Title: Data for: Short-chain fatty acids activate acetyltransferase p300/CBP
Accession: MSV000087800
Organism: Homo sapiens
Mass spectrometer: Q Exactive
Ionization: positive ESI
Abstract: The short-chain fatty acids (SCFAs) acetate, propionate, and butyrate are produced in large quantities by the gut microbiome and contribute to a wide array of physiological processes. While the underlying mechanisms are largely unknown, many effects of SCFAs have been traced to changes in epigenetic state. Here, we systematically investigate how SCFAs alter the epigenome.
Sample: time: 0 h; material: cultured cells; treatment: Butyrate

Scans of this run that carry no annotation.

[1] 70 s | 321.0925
MZ;Relative
62.9828;999
133.0242;43
219.0247;49
229.0090;142
233.0403;504
234.0433;49

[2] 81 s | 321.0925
MZ;Relative
62.9828;999
219.0244;52
229.0087;138
233.0402;517
247.0559;44

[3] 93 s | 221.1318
MZ;Relative
111.0142;999
130.0503;55
187.0330;87
188.0410;108

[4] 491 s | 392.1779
MZ;Relative
278.1096;20
346.1724;279
347.1758;64
392.1778;999

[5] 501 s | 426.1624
MZ;Relative
262.0916;36
294.0808;35
380.1568;307
381.1600;79
426.1624;999

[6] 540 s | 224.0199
MZ;Relative
111.0143;519
112.0175;179
113.0100;375
222.0243;999
224.0199;400

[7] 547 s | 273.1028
MZ;Relative
255.0923;5
273.1028;999

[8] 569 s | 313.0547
MZ;Relative
57.0709;5
209.1178;66
210.1216;18
219.0577;29
237.1127;65
238.1155;12
253.0185;94
254.0220;12
255.0157;27
273.1026;135
297.1143;33
313.0549;999

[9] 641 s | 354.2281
MZ;Relative
85.0293;999
175.1122;129
203.1072;92
221.1180;903
222.1214;124
277.1807;60

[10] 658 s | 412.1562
MZ;Relative
255.0921;113
384.1501;999
385.1534;258
412.1563;113

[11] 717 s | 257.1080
MZ;Relative
128.1439;12
257.1078;999

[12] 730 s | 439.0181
MZ;Relative
59.0614;67
265.0679;195
296.0318;296
297.0392;796
297.0573;148
298.0423;114
328.0039;937
329.0116;999
330.0139;101
439.0179;346
